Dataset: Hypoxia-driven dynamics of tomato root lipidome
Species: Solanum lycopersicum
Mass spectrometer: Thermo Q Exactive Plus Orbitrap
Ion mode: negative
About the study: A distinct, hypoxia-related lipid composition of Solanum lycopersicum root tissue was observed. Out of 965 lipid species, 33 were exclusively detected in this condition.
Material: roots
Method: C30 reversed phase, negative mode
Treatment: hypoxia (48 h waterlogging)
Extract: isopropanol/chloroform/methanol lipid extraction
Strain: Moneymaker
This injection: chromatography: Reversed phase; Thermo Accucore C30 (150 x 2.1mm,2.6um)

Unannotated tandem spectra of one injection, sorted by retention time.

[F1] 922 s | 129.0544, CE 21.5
|mass/charge|Height|
|:---|:---|
|129.054|31|
|101.023|32|
|99.924|46|
|85.028|100|
|50.034|17|

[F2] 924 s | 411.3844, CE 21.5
|mass/charge|Height|
|:---|:---|
|411.384|100|
|104.960|1|
|91.995|1|

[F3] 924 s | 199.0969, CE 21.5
|mass/charge|Height|
|:---|:---|
|199.097|100|
|166.890|19|
|156.893|32|
|155.107|69|
|137.096|24|
|110.942|27|

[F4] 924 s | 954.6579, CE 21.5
|mass/charge|Height|
|:---|:---|
|736.493|100|
|476.281|4|
|474.261|2|
|279.233|50|
|277.217|35|
|70.978|7|

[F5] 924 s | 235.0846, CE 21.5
|mass/charge|Height|
|:---|:---|
|178.870|5|
|146.958|8|
|145.016|18|
|128.985|5|
|103.919|6|
|102.932|5|
|90.932|12|
|69.007|100|
|69.003|18|

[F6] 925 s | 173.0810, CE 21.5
|mass/charge|Height|
|:---|:---|
|173.081|100|
|131.081|3|
|129.091|6|
|129.055|3|
|127.111|3|
|116.927|14|
|115.919|10|
|111.080|57|
|99.924|10|
|59.012|7|

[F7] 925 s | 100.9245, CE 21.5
|mass/charge|Height|
|:---|:---|
|101.023|1|
|100.966|1|
|100.932|100|
|100.925|36|
|100.902|1|
|99.924|35|

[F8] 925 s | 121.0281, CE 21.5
|mass/charge|Height|
|:---|:---|
|121.028|100|
|97.020|2|
|94.028|7|

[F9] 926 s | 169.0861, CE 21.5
|mass/charge|Height|
|:---|:---|
|169.086|51|
|125.096|100|
|125.059|8|
|97.065|6|
|71.049|10|
|61.941|3|

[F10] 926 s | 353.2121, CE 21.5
|mass/charge|Height|
|:---|:---|
|353.212|100|
|175.355|3|
|74.960|3|
|70.441|27|
|61.495|3|
|59.103|3|
|58.615|3|

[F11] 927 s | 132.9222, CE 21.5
|mass/charge|Height|
|:---|:---|
|132.922|21|
|116.920|5|
|115.919|100|
|100.932|6|

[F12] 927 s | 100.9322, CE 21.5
|mass/charge|Height|
|:---|:---|
|100.965|1|
|100.932|100|
|100.925|32|
|100.902|1|
|99.924|33|

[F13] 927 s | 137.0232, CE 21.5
|mass/charge|Height|
|:---|:---|
|137.023|95|
|93.044|17|
|93.033|100|

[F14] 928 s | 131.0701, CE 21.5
|mass/charge|Height|
|:---|:---|
|131.070|29|
|115.855|7|
|113.925|100|
|99.924|29|
|98.938|8|
|87.044|47|
|85.064|24|

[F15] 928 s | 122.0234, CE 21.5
|mass/charge|Height|
|:---|:---|
|122.024|100|
|117.089|4|
|106.919|4|
|94.028|31|
|75.873|4|

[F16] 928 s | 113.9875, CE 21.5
|mass/charge|Height|
|:---|:---|
|113.988|21|
|97.930|21|
|69.998|90|
|69.942|2|
|68.994|100|
|59.049|4|
|57.033|2|

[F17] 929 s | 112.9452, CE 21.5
|mass/charge|Height|
|:---|:---|
|68.994|100|

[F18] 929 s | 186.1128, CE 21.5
|mass/charge|Height|
|:---|:---|
|186.113|100|
|158.892|17|
|142.897|9|
|142.094|3|
|125.096|58|
|99.924|2|

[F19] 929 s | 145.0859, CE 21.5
|mass/charge|Height|
|:---|:---|
|145.086|4|
|116.927|5|
|116.919|11|
|115.919|100|
|101.932|7|
|101.059|6|
|100.932|60|
|99.925|6|
|83.049|5|
|71.076|5|

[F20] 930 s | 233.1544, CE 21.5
|mass/charge|Height|
|:---|:---|
|233.154|100|
|188.942|2|
|159.065|3|
|97.064|2|
|83.049|2|
|70.001|10|

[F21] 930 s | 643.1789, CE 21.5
|mass/charge|Height|
|:---|:---|
|565.728|4|
|504.942|3|
|327.350|3|
|320.283|3|
|158.974|100|
|115.919|46|
|100.932|21|
|71.013|13|
|71.009|7|
|57.045|3|

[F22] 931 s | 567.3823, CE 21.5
|mass/charge|Height|
|:---|:---|
|567.381|100|
|521.338|11|
|482.650|3|
|356.662|3|
|228.757|3|
|225.068|4|
|187.200|3|
|120.014|3|
|70.887|15|
|63.044|6|

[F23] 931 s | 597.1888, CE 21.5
|mass/charge|Height|
|:---|:---|
|421.008|4|
|372.371|4|
|218.918|4|
|158.974|100|
|115.919|37|
|112.984|8|
|102.929|4|
|100.932|15|

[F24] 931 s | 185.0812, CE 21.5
|mass/charge|Height|
|:---|:---|
|185.081|68|
|158.049|8|
|156.894|90|
|141.091|100|
|140.899|64|
|125.096|24|
|123.080|16|

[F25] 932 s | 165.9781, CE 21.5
|mass/charge|Height|
|:---|:---|
|165.978|100|
|134.006|1|
|70.908|2|
|70.903|2|
|57.974|1|

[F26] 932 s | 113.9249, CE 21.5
|mass/charge|Height|
|:---|:---|
|113.925|95|
|97.930|12|
|70.028|2|
|69.998|96|
|68.994|100|
|59.049|2|

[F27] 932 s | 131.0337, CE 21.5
|mass/charge|Height|
|:---|:---|
|131.034|44|
|113.925|100|
|99.924|29|
|87.044|79|
|85.064|36|
|78.111|12|
|51.962|11|

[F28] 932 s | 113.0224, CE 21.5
|mass/charge|Height|
|:---|:---|
|68.994|100|

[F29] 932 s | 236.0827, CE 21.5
|mass/charge|Height|
|:---|:---|
|236.083|23|
|178.040|100|
|176.024|50|
|174.009|20|
|103.919|17|
|91.930|22|
|58.069|9|

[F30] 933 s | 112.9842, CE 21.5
|mass/charge|Height|
|:---|:---|
|112.984|10|
|68.994|100|
